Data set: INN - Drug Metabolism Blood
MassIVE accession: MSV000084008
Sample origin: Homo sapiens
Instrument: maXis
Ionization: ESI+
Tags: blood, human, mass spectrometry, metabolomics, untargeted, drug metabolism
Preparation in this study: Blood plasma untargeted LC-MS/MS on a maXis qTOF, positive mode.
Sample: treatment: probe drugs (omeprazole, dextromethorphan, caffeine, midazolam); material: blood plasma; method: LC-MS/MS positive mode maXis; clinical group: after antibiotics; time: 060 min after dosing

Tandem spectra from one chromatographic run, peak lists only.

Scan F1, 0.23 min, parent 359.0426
> 70 %: m/z 359.0425
10–30 %: m/z 269.0474
≤ 10 %: m/z 96.9211, 98.9161, 104.9906, 112.8962, 189.0596, 199.9898, 204.0253, 215.2135, 226.0068, 232.8942, 270.0541, 271.0585, 300.9344, 301.0407, 313.0259, 315.0564

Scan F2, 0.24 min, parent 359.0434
> 70 %: m/z 359.0441
10–30 %: m/z 269.0470, 301.0366
≤ 10 %: m/z 96.9180, 132.0027, 134.0199, 160.0375, 172.9840, 178.0065, 199.9910, 203.0737, 204.0196, 255.0324, 257.0478, 271.0655, 283.0216, 315.0457, 341.0273

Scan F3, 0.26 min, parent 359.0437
> 70 %: m/z 359.0444
10–30 %: m/z 269.0483, 301.0389
≤ 10 %: m/z 146.0170, 160.0280, 178.0143, 191.0385, 199.9917, 203.0711, 204.0240, 220.0529, 226.0018, 230.9711, 255.0331, 257.0457, 287.0627, 291.9834, 315.0548

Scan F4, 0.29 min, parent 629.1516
> 70 %: m/z 337.0613
10–30 %: m/z 315.0804, 338.0643
≤ 10 %: m/z 629.1515

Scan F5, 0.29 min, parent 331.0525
> 70 %: m/z 331.0525
10–30 %: m/z 287.0541, 305.0676
≤ 10 %: m/z 123.0933, 147.0209, 150.0597, 160.0252, 172.0290, 181.0625, 183.0475, 199.0771, 213.0515, 225.0481, 243.0646, 261.0779, 269.0468, 288.1519, 328.0788

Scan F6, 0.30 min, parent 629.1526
> 70 %: m/z 337.0619
10–30 %: m/z 315.0800, 338.0655
≤ 10 %: m/z 629.1501

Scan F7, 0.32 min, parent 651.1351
> 70 %: m/z 315.0799, 359.0445
30–70 %: m/z 651.1335
10–30 %: m/z 316.0833, 360.0455
≤ 10 %: m/z 269.0509, 293.1077

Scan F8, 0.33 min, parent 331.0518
> 70 %: m/z 331.0536
10–30 %: m/z 225.0513, 243.0647, 287.0550, 305.0677
≤ 10 %: m/z 150.0608, 155.0495, 164.0022, 182.0377, 225.0159, 226.0505, 252.0364, 259.0133, 261.0775, 265.0686, 268.9504, 269.0467, 306.0674

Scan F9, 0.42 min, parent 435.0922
> 70 %: m/z 331.0436
10–30 %: m/z 263.0573, 287.0595, 293.0930, 305.0656, 315.0834, 349.0567
≤ 10 %: m/z 124.0051, 181.0596, 198.8997, 225.0514, 264.0747, 269.0445, 288.0552, 331.6909, 332.0406, 337.0671, 433.1819

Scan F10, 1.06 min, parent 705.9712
> 70 %: m/z 644.0129
10–30 %: m/z 645.0078, 645.0369
≤ 10 %: m/z 318.8187, 398.8698, 408.8809, 454.7690, 462.9261, 498.1421, 509.0285, 568.6585, 569.9866, 574.7631, 643.5994, 655.8756, 657.8641, 668.6776, 675.7270

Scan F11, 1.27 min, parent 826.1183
> 70 %: m/z 622.0273
10–30 %: m/z 205.0915, 623.0268
≤ 10 %: m/z 188.0759, 189.0709, 206.1017, 211.0953, 227.0776, 455.9943, 621.9338, 644.0198

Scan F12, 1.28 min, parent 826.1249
> 70 %: m/z 622.0266
10–30 %: m/z 188.0688, 205.0959, 623.0337
≤ 10 %: m/z 203.0515, 206.1101, 249.0653, 311.9543, 393.9656, 448.8488, 455.7909, 621.8926, 624.0381, 625.0472, 644.0151, 644.9998, 650.0184, 729.7570

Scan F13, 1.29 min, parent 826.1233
> 70 %: m/z 622.0266
10–30 %: m/z 188.0723, 205.0984, 623.0327
≤ 10 %: m/z 184.9893, 202.0581, 203.0538, 227.0766, 249.0613, 371.9715, 373.0723, 460.9817, 617.7502, 644.0201, 646.0269, 710.9467

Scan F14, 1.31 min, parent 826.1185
> 70 %: m/z 622.0316
30–70 %: m/z 188.0702
10–30 %: m/z 205.0975, 623.0263
≤ 10 %: m/z 99.9917, 146.0572, 210.0541, 227.0847, 249.0576, 309.2037, 508.9741, 598.4150, 621.9206, 644.0089, 682.9095, 724.0091, 724.9566, 804.0660

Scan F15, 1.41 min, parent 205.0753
> 70 %: m/z 188.0706
10–30 %: m/z 146.0593, 189.0751
≤ 10 %: m/z 118.0643, 132.0791, 144.0789, 159.0909, 170.0581

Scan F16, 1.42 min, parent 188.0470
> 70 %: m/z 146.0596
10–30 %: m/z 118.0633, 142.0644, 144.0790, 147.0663
≤ 10 %: m/z 84.9274, 117.0521, 128.9340, 128.9834, 143.0717, 148.0333, 160.0702, 170.0600

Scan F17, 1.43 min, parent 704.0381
> 70 %: m/z 644.0118
10–30 %: m/z 645.0109
≤ 10 %: m/z 84.9087, 249.0694, 318.8470, 405.0193, 438.8983, 643.8528, 644.5292, 645.4675, 664.9808

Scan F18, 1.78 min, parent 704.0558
> 70 %: m/z 644.0081
10–30 %: m/z 243.0233, 645.0068
≤ 10 %: m/z 80.9484, 83.0217, 86.0942, 280.8926, 334.9842, 362.9318, 467.0586, 473.9476, 516.8726, 552.9261, 566.7586, 595.9102, 635.9060, 643.9397, 646.0313

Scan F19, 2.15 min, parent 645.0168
> 70 %: m/z 610.2623, 645.0186
30–70 %: m/z 238.0788, 279.0001, 540.8120
10–30 %: m/z 262.9230, 448.9636

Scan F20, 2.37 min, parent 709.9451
> 70 %: m/z 709.9381
30–70 %: m/z 106.0505
10–30 %: m/z 183.1522, 217.0782, 244.1306, 295.1355, 387.2987, 491.2082, 532.2776, 631.5219, 635.3229, 636.1170, 682.1883, 694.1948, 705.8514, 707.0804, 707.6444, 707.7427

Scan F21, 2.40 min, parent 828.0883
> 70 %: m/z 828.0959
30–70 %: m/z 129.1040, 186.0717, 240.1274, 554.8463, 638.7296, 801.7282, 811.2535
10–30 %: m/z 158.9998, 223.0776, 258.1124, 325.3947, 326.1143, 359.1440, 658.6129, 735.4155, 746.7261, 790.7859

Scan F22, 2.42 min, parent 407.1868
> 70 %: m/z 407.1916
10–30 %: m/z 159.0942, 256.1404, 271.0197, 278.1185, 288.2072, 306.7015, 307.9799
≤ 10 %: m/z 132.0092, 155.0427, 232.9295, 285.1554, 286.0467, 295.1483, 349.1781, 391.1304

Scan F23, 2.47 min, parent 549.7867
> 70 %: m/z 549.7903
10–30 %: m/z 110.0693, 195.0858, 325.1478, 447.9530
≤ 10 %: m/z 138.0693, 159.0923, 170.0960, 271.0289, 293.0049, 294.8747, 306.1248, 403.1599, 436.9984, 472.3021, 482.2612, 506.9294, 524.4193

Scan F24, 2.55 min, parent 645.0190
> 70 %: m/z 645.0182
10–30 %: m/z 330.9496, 346.0140, 372.9516, 386.8736, 418.8431, 506.4920, 522.9095, 527.1158, 528.0822, 529.4602, 533.1050, 538.0783, 589.2730, 622.0161, 638.6380

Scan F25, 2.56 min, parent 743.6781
> 70 %: m/z 743.6743
10–30 %: m/z 479.1952, 497.2018, 504.7801, 505.2632, 651.8411, 680.3491
≤ 10 %: m/z 240.1271, 299.1019, 631.3310, 678.0624, 680.8495, 681.8553, 708.9896, 709.4019, 732.9921, 733.3399, 737.6693

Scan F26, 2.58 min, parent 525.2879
> 70 %: m/z 525.2855
≤ 10 %: m/z 219.0905, 236.8874, 245.0748, 287.0895, 290.9955, 316.9964, 410.1645, 410.8448, 436.1317, 466.9244, 483.0753, 505.3115, 513.6603, 520.8402

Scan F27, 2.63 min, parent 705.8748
> 70 %: m/z 644.0096
10–30 %: m/z 82.9425, 173.1235, 195.1048, 201.1290, 274.0837, 292.1100, 345.1576, 378.7364, 383.0393, 491.7745, 584.4174, 639.1208, 645.0148, 647.8588, 705.8751
≤ 10 %: m/z 426.8737, 703.9338

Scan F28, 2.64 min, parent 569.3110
> 70 %: m/z 569.3125
10–30 %: m/z 149.0168, 334.9458
≤ 10 %: m/z 294.1230, 336.8466, 366.8634, 368.0010, 372.8792, 442.8527, 445.1918, 463.0521, 470.9101, 506.6710, 526.3574, 567.7537

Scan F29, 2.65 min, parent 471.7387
> 70 %: m/z 132.1000
30–70 %: m/z 86.0953
10–30 %: m/z 245.1850, 306.1173, 324.1423, 325.1482, 349.1580, 381.1255, 384.1880, 397.1866
≤ 10 %: m/z 188.0047, 241.1077, 244.9176, 341.1467, 345.1218, 354.9029, 397.6836, 420.5104

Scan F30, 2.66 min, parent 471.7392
> 70 %: m/z 86.0957
30–70 %: m/z 132.0995, 296.1483
10–30 %: m/z 87.0941, 133.1021, 245.1833, 288.9061, 297.1537, 324.1431, 337.1581, 340.1802, 350.1524, 397.1830, 453.1884
≤ 10 %: m/z 170.0593, 331.1571, 357.1152, 409.0883

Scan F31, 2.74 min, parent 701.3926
> 70 %: m/z 644.0061
30–70 %: m/z 701.3912
10–30 %: m/z 645.0190
≤ 10 %: m/z 129.1043, 197.0473, 201.1191, 252.9163, 361.0988, 398.8280, 426.8651, 450.2328, 517.5782, 568.8271, 610.9111, 614.9034, 624.7542, 632.8934, 670.1013

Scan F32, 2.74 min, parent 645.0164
> 70 %: m/z 645.0072
30–70 %: m/z 135.0021, 201.1280, 216.0896, 229.1141, 245.9597, 300.1539, 328.7041, 368.0719, 410.8221, 422.8847, 464.7613, 467.9237, 561.9055, 571.6748, 578.8382, 608.2481, 643.3040

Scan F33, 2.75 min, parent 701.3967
> 70 %: m/z 644.0062
10–30 %: m/z 518.8737, 645.0152, 701.3986
≤ 10 %: m/z 80.9510, 204.0751, 210.0359, 294.9081, 446.8744, 467.1067, 476.9327, 506.8737, 538.8548, 544.0301, 563.9183, 570.9510, 643.4283, 644.1703

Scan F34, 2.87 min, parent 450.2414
> 70 %: m/z 450.2431
10–30 %: m/z 203.0700, 300.2700, 307.9773, 310.8292, 329.7644, 334.0357, 407.9280, 417.7420, 447.7510
≤ 10 %: m/z 176.0411, 218.1050, 272.9097, 285.0367, 322.9978, 323.9747, 390.9728, 392.9896

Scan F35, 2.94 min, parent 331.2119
> 70 %: m/z 283.1067
30–70 %: m/z 109.1032, 150.0569, 155.0858, 165.1261, 169.1175, 190.9505, 203.1409, 208.9936, 232.9991, 241.0963, 271.2078, 278.1110, 282.0956, 284.1980, 291.1185, 302.1129, 314.2147

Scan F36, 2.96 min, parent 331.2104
> 70 %: m/z 331.2101
10–30 %: m/z 133.9763, 210.9082, 241.1001, 283.1027, 285.0293
≤ 10 %: m/z 135.0495, 136.0084, 198.0803, 199.0791, 206.7905, 210.0822, 213.1203, 221.0605, 258.0064, 293.2565, 313.1074, 329.1944

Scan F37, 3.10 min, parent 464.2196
> 70 %: m/z 464.2209
30–70 %: m/z 297.1253
10–30 %: m/z 289.1685, 389.8317
≤ 10 %: m/z 148.0033, 203.0641, 253.1949, 271.1065, 271.1979, 282.0849, 288.1550, 288.1932, 298.1114, 369.0941, 376.1635, 382.0141, 404.2136, 412.0494

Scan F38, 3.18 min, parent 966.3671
> 70 %: m/z 120.0790, 136.0744, 204.0857, 274.0912
30–70 %: m/z 86.0966, 138.0551, 159.0886, 168.0626, 249.1595, 366.1425, 924.2419
10–30 %: m/z 126.0551, 130.0656, 150.0551, 186.0796, 657.2523, 892.9049, 914.7950

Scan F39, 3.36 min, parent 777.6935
> 70 %: m/z 731.6940
30–70 %: m/z 777.6920
10–30 %: m/z 120.0820, 132.8763, 167.0853, 178.1421, 217.0968, 315.1702, 323.9611, 350.9795, 368.1928, 477.7436, 514.4970, 605.4702, 633.7670, 647.7070, 750.2878, 767.8771

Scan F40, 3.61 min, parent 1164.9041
> 70 %: m/z 86.0965, 120.0815
30–70 %: m/z 104.0531, 129.1021, 189.1239, 204.0861, 366.1468, 694.3206, 936.4911, 968.5633, 1112.3777, 1140.4830, 1147.6871, 1161.2054, 1162.8771
10–30 %: m/z 982.3287, 1019.6981, 1160.3011

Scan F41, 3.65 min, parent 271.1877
> 70 %: m/z 271.1857
10–30 %: m/z 235.1682, 256.2660
≤ 10 %: m/z 248.0958, 256.1634

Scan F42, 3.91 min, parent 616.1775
> 70 %: m/z 616.1765
10–30 %: m/z 498.1553, 557.1618, 558.1735
≤ 10 %: m/z 229.9188, 269.9297, 274.9307, 289.9306, 296.2103, 367.2807, 444.8848, 455.9827, 462.2115, 484.1628, 531.6259, 540.0062, 558.0188, 574.8179

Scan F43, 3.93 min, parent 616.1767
> 70 %: m/z 616.1776
10–30 %: m/z 455.9799, 557.1635
≤ 10 %: m/z 83.0201, 144.1198, 165.1306, 252.9296, 288.9297, 329.9531, 387.8134, 477.9879, 491.8831, 498.1533, 516.4701, 558.1561, 599.2418, 607.6655, 614.1877

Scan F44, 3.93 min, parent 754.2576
> 70 %: m/z 299.1405
30–70 %: m/z 450.1143, 584.2606
10–30 %: m/z 184.0749, 257.1247, 286.1293, 287.1324, 300.1413, 585.2646, 586.2618, 663.8554, 666.5314, 667.5174, 674.8752, 707.3001
≤ 10 %: m/z 141.0651, 372.3707, 627.6946

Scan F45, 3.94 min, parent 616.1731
> 70 %: m/z 616.1785
10–30 %: m/z 557.1625
≤ 10 %: m/z 313.1159, 316.9404, 330.0091, 351.9887, 438.2399, 465.1847, 475.9808, 480.2092, 498.1470, 499.1460, 506.1169, 540.0046, 558.0093, 581.2417, 600.2545, 614.1844

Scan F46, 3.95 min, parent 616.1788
> 70 %: m/z 616.1777
10–30 %: m/z 498.1500, 557.1541, 614.1866
≤ 10 %: m/z 107.8845, 165.0970, 185.9471, 230.9778, 254.1453, 299.1381, 316.9432, 467.0294, 476.0002, 478.1848, 558.1550, 570.4746, 590.1123, 599.2744

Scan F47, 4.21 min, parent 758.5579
> 70 %: m/z 184.0717
10–30 %: m/z 686.8549
≤ 10 %: m/z 159.0910, 183.1492, 185.0825, 238.1402, 359.2198, 400.7877, 416.2111, 448.4554, 485.2037, 530.7929, 548.9673, 632.6159, 644.1915, 695.0752, 736.9832, 737.1307

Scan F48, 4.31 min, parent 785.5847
> 70 %: m/z 184.0723
10–30 %: m/z 785.5792
≤ 10 %: m/z 185.0731, 238.1497, 782.5645

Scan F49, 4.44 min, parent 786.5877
> 70 %: m/z 184.0733
10–30 %: m/z 784.5853, 786.5949
≤ 10 %: m/z 86.0962, 151.0363, 185.0750, 455.3144, 737.6101, 744.4708

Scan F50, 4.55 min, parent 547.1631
> 70 %: m/z 547.1609
≤ 10 %: m/z 230.1486, 238.1608, 292.2145, 298.0151, 334.8849, 340.1345, 376.1713, 408.3178, 418.7661, 466.6691, 490.6992, 505.2936, 517.1826, 529.1498, 531.3593, 544.3277, 545.3266

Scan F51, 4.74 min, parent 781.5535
> 70 %: m/z 184.0729
≤ 10 %: m/z 146.9845, 185.0735

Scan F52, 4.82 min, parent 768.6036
> 70 %: m/z 184.0724
≤ 10 %: m/z 86.0937, 185.0744, 186.0329, 255.1393, 341.3042, 443.2317, 455.1670, 500.8676, 540.3901, 563.5675, 590.4489, 624.4950, 653.2297, 765.4117, 766.4423, 766.5301, 766.5972

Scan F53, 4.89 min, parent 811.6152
> 70 %: m/z 184.0728
10–30 %: m/z 808.5828
≤ 10 %: m/z 124.9977, 146.9837, 185.0740, 749.5049, 807.5663

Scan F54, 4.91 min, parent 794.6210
> 70 %: m/z 184.0729
10–30 %: m/z 794.6172
≤ 10 %: m/z 186.0765, 193.0871, 227.9046, 371.4117, 407.0082, 426.3434, 472.9513, 488.3198, 507.2757, 508.3229, 532.8678, 663.3258, 721.5157, 790.5564, 790.6033, 792.6051

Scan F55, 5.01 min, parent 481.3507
> 70 %: m/z 481.3523
10–30 %: m/z 113.0963, 143.1086, 191.1431, 260.1349, 277.2166, 286.1005, 299.2698, 315.2301, 339.2556, 419.7568, 447.3573, 478.3307, 479.3260, 479.3669
≤ 10 %: m/z 158.9634, 269.2235, 419.3494

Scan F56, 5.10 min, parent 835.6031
> 70 %: m/z 184.0737
10–30 %: m/z 835.6100
≤ 10 %: m/z 185.0736, 513.3831, 832.5699, 833.5847

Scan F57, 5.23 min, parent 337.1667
> 70 %: m/z 337.1684
30–70 %: m/z 170.9953
10–30 %: m/z 153.0190, 174.9871, 185.0103, 187.0038, 189.0039, 199.0013, 199.0231, 205.0189, 221.0814, 223.0224, 225.0430, 226.0488, 227.0516, 239.0553, 241.0516, 335.1536

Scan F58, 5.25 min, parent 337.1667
> 70 %: m/z 337.1656
30–70 %: m/z 185.0118
10–30 %: m/z 170.9944, 174.9892, 184.9853, 189.0041, 191.0035, 199.0010, 199.0281, 225.0433, 229.0376, 239.0525, 251.0589, 335.1523
≤ 10 %: m/z 165.0208, 205.0100, 211.0266, 227.0485

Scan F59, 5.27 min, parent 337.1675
> 70 %: m/z 337.1681
30–70 %: m/z 170.9923, 189.0050
10–30 %: m/z 167.0068, 169.0200, 182.9960, 191.0110, 197.0143, 199.0040, 199.0307, 204.0248, 224.1043, 227.0409, 235.0763, 243.0524, 335.1572
≤ 10 %: m/z 205.0187, 212.0807

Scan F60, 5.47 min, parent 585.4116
> 70 %: m/z 361.2328
30–70 %: m/z 585.4089
10–30 %: m/z 362.2345
≤ 10 %: m/z 287.2868, 297.1247, 299.1339, 306.1774, 309.2009, 363.2404, 582.4138, 583.2482, 583.3939
